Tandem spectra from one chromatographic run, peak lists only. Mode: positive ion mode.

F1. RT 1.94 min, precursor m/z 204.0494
	204.050(100)
	187.020(49)
	104.061(15)
	76.075(13)
	174.101(10)
	186.113(8)
	103.052(8)
	144.919(7)
	160.088(7)
	188.127(6)

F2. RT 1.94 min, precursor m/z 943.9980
	943.988(100)
	453.959(14)
	795.590(11)
	821.897(9)
	460.863(7)
	820.726(6)
	666.281(4)
	937.286(4)
	700.844(2)

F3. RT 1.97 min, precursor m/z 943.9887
	943.999(100)
	171.116(19)
	520.846(14)
	234.007(14)
	596.016(10)
	815.066(8)
	648.885(8)
	395.927(7)
	748.625(6)
	450.730(6)

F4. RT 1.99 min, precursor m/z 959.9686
	959.963(100)
	424.085(38)
	395.972(32)
	445.932(32)
	833.817(30)
	481.127(27)
	546.930(27)
	356.012(24)
	667.997(21)
	408.156(19)

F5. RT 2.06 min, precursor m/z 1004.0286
	943.993(100)
	945.030(16)
	83.020(14)
	748.594(12)
	944.965(12)
	80.947(12)
	944.156(12)
	739.086(9)
	677.993(8)
	313.095(8)

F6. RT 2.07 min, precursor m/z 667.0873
	622.029(100)
	540.008(17)
	623.047(14)
	271.937(12)
	274.921(11)
	290.995(10)
	311.956(10)
	280.044(9)
	455.988(8)
	313.205(8)

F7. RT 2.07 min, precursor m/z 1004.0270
	943.996(100)
	944.995(26)
	789.942(14)
	652.642(13)
	590.713(12)
	536.750(10)
	813.794(9)
	834.908(9)
	934.396(9)
	945.780(8)

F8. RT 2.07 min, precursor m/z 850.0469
	808.002(100)
	809.001(36)
	850.043(35)
	208.097(21)
	656.871(17)
	675.981(16)
	543.981(16)
	808.082(13)
	677.979(12)
	564.971(12)

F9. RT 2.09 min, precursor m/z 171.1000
	171.099(100)
	130.004(18)
	131.929(11)
	108.959(9)
	149.940(5)

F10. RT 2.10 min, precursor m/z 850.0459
	807.991(100)
	850.047(45)
	675.972(19)
	634.706(17)
	389.992(16)
	808.057(15)
	221.109(15)
	563.978(14)
	602.795(14)
	516.740(13)

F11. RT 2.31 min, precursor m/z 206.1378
	206.137(100)
	76.074(15)
	145.928(14)
	129.961(10)
	181.949(9)
	102.059(8)
	117.939(8)
	188.129(7)

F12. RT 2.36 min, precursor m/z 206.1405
	206.140(100)
	102.058(20)
	189.127(20)
	188.125(15)
	114.098(15)
	183.970(13)
	189.020(12)
	190.116(11)
	187.998(10)
	189.000(4)

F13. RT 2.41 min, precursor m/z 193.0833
	193.086(100)
	103.034(17)
	152.098(16)

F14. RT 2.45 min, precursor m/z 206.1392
	206.137(100)
	181.952(11)
	114.975(8)
	84.938(8)
	171.112(8)
	159.969(7)
	109.105(6)
	188.133(6)

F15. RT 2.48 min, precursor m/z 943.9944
	943.992(100)
	249.110(17)
	665.869(16)
	939.275(16)
	905.664(12)
	430.816(10)
	617.979(10)
	610.854(9)
	514.768(8)
	697.982(8)

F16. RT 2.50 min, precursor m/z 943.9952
	943.997(100)
	910.678(14)
	301.156(11)
	889.451(10)
	666.880(9)
	368.907(9)
	631.785(9)
	459.190(8)
	584.821(8)
	686.909(7)

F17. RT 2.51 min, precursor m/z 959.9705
	959.958(100)
	957.975(41)
	923.449(36)
	650.012(31)
	673.757(29)
	908.648(24)
	281.205(23)
	380.227(23)
	941.493(23)
	921.995(20)

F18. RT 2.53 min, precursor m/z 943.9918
	943.996(100)
	755.259(14)
	297.149(12)
	286.331(12)
	584.893(11)
	769.059(10)
	552.969(10)
	473.152(10)
	358.158(9)
	546.676(9)

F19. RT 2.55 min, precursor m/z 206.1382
	188.127(100)
	170.117(95)
	102.056(57)
	163.943(53)
	189.131(30)
	171.833(17)

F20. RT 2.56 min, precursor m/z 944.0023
	943.994(100)
	350.777(16)
	542.543(15)
	96.919(13)
	853.265(11)
	880.745(9)
	632.235(8)
	530.765(8)
	660.960(7)
	738.088(7)

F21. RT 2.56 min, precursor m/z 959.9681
	959.963(100)
	941.012(33)
	601.094(30)
	516.037(27)
	680.645(23)
	958.024(22)
	822.833(22)
	730.797(21)
	815.008(20)
	922.033(20)

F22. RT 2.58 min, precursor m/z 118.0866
	118.086(100)
	91.059(26)

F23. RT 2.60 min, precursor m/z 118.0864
	118.086(100)
	113.962(11)

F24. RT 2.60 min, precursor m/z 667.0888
	622.032(100)
	623.022(12)
	539.995(12)
	590.141(8)
	624.041(8)
	309.947(8)
	509.205(8)
	268.921(8)
	579.001(8)
	413.989(7)

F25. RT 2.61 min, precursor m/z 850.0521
	807.989(100)
	850.042(40)
	675.991(19)
	388.070(14)
	217.963(14)
	228.121(14)
	399.040(14)
	809.007(14)
	598.962(12)
	289.942(12)

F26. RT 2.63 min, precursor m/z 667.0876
	622.025(100)
	540.004(13)
	623.044(13)
	456.008(11)
	609.273(8)
	477.999(8)
	287.948(7)
	194.997(7)
	403.764(6)
	541.006(6)

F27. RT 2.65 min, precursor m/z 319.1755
	225.109(100)
	163.074(79)
	257.135(50)
	151.073(42)
	181.086(38)
	89.057(22)
	287.140(22)
	165.074(21)
	301.179(16)
	278.989(15)

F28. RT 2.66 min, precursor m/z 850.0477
	808.000(100)
	850.051(72)
	158.990(24)
	349.919(23)
	291.131(23)
	549.317(21)
	659.366(19)
	431.941(19)
	810.618(18)
	440.941(18)

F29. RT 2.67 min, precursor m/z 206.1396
	206.137(100)
	188.125(19)
	165.025(9)
	117.086(9)
	151.984(9)
	111.981(9)
	182.990(9)
	189.134(8)
	187.070(8)
	122.967(7)

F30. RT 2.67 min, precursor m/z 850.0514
	807.986(100)
	391.941(27)
	253.061(26)
	236.967(15)
	288.917(14)
	675.991(14)
	332.156(13)
	809.023(12)
	602.680(12)
	347.108(11)

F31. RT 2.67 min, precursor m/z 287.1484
	195.097(100)
	151.070(90)
	165.083(50)
	224.926(35)
	153.096(33)
	181.087(31)
	263.060(27)
	186.034(25)
	163.073(25)
	275.146(23)

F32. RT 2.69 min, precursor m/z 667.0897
	622.025(100)
	477.972(18)
	393.977(12)
	290.950(11)
	354.954(11)
	623.023(11)
	206.971(11)
	226.918(10)
	174.099(10)
	630.975(9)

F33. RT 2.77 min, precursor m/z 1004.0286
	944.003(100)
	945.019(23)
	622.863(20)
	813.421(20)
	944.105(16)
	747.590(12)
	566.838(12)
	943.841(12)
	802.581(11)
	596.950(10)

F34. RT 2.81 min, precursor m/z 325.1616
	325.164(100)
	310.031(11)
	112.048(11)
	195.076(11)
	115.038(10)
	180.957(10)
	286.018(9)
	193.120(7)
	166.088(7)
	267.266(7)

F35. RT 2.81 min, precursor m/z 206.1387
	206.139(100)
	188.128(17)

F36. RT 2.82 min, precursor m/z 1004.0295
	943.989(100)
	944.997(47)
	411.948(19)
	188.071(18)
	746.115(18)
	410.767(17)
	550.674(16)
	769.054(15)
	859.072(14)
	452.820(13)

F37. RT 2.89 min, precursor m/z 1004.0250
	943.995(100)
	1001.800(15)
	944.990(12)
	843.682(11)
	228.119(11)
	868.403(10)
	439.098(10)
	647.014(10)
	947.051(10)
	917.344(9)

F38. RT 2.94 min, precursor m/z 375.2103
	343.185(100)
	267.131(71)
	163.073(60)
	165.086(30)
	209.115(30)
	97.069(28)
	279.141(28)
	333.085(27)
	283.152(26)
	177.081(25)

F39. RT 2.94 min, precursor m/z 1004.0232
	943.995(100)
	945.004(21)
	375.867(19)
	633.683(18)
	784.341(18)
	228.120(16)
	945.069(16)
	728.422(16)
	640.886(15)
	921.442(15)

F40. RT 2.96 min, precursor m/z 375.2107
	163.074(100)
	267.128(98)
	343.186(86)
	239.130(70)
	207.098(64)
	285.139(46)
	283.142(38)
	361.184(37)
	279.134(31)
	166.093(28)

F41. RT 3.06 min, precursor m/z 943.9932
	943.988(100)
	228.122(24)
	596.850(18)
	753.923(15)
	889.089(14)
	285.038(13)
	698.903(13)
	439.976(11)
	226.106(11)
	778.842(10)

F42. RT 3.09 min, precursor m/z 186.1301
	163.114(100)
	128.950(27)
	140.069(22)
	127.089(17)

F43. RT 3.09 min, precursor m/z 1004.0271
	943.986(100)
	944.992(19)
	518.203(12)
	228.117(12)
	629.021(11)
	554.001(9)
	855.208(9)
	457.956(9)
	657.964(9)
	863.046(9)

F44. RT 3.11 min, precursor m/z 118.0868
	118.087(100)
	100.972(17)
	76.926(15)
	75.052(3)

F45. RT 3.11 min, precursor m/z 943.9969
	944.000(100)
	592.078(19)
	654.773(18)
	237.105(17)
	933.922(17)
	427.063(15)
	685.410(14)
	837.975(13)
	723.027(13)
	627.685(12)

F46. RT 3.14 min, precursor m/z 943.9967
	943.995(100)
	369.014(18)
	488.481(15)
	867.042(11)
	518.069(9)
	886.958(9)
	726.067(8)
	657.843(6)
	746.810(6)
	604.072(6)

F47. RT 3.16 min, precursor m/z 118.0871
	118.088(100)
	89.061(18)

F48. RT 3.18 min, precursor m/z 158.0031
	116.975(100)
	158.006(90)
	125.004(28)
	81.070(28)
	106.993(28)
	140.114(19)
	118.119(5)

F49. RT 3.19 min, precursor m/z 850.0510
	808.001(100)
	850.041(82)
	319.947(21)
	422.702(21)
	478.825(20)
	617.548(18)
	645.652(18)
	675.988(17)
	612.030(15)
	752.858(15)

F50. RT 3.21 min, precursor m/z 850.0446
	808.000(100)
	850.055(34)
	287.893(13)
	733.793(13)
	689.536(13)
	684.860(12)
	319.928(11)
	621.918(11)
	563.979(11)
	691.114(11)

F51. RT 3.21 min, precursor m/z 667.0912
	622.029(100)
	623.038(14)
	303.121(13)
	624.040(10)
	333.940(10)
	331.946(10)
	500.664(9)
	393.968(9)
	332.944(9)
	313.928(9)

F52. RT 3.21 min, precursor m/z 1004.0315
	943.991(100)
	945.000(23)
	765.829(17)
	462.391(16)
	715.815(16)
	943.847(16)
	964.781(16)
	459.974(15)
	793.103(13)
	754.790(12)

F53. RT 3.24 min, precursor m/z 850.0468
	808.004(100)
	850.039(54)
	300.929(26)
	809.002(23)
	248.917(22)
	464.823(21)
	755.964(19)
	227.110(18)
	591.085(18)
	282.989(18)

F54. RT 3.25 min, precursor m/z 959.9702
	378.203(100)
	685.304(95)
	714.963(87)
	677.978(86)
	772.694(86)
	902.860(82)
	417.944(79)
	452.945(76)
	337.235(74)
	435.847(74)

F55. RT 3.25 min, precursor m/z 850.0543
	807.993(100)
	523.946(28)
	808.984(25)
	850.054(24)
	625.668(23)
	535.818(22)
	236.969(21)
	435.777(21)
	676.019(21)
	321.931(20)

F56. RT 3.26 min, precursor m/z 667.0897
	622.030(100)
	540.021(14)
	623.044(13)
	352.940(12)
	622.117(11)
	309.032(10)
	267.939(9)
	508.736(9)
	616.082(9)
	229.986(8)

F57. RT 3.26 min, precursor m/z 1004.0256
	943.990(100)
	945.009(19)
	944.965(11)
	944.577(10)
	836.960(8)
	984.955(8)
	1000.785(8)
	385.830(7)
	449.950(6)
	642.673(6)

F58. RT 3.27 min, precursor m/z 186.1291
	145.105(100)
	163.116(94)
	168.100(90)
	99.061(63)
	143.028(51)
	167.102(40)
	124.962(39)
	127.094(34)
	100.930(30)
	169.983(27)

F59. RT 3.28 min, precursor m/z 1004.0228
	943.992(100)
	564.316(25)
	710.880(22)
	944.110(19)
	970.903(18)
	332.016(16)
	457.359(14)
	835.363(14)
	707.230(13)
	944.981(13)

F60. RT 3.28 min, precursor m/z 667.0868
	622.031(100)
	624.042(29)
	572.755(26)
	486.215(23)
	623.024(22)
	250.896(20)
	502.587(18)
	577.926(18)
	475.987(17)
	349.120(17)

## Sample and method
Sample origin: Homo sapiens
Mass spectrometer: maXis
Run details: extract: methanol-water (4:1); dentition stage: Primary; material: saliva; clinical group: severe dental caries; method: C18 reverse phase, ESI positive, maXis
Study: Children Saliva
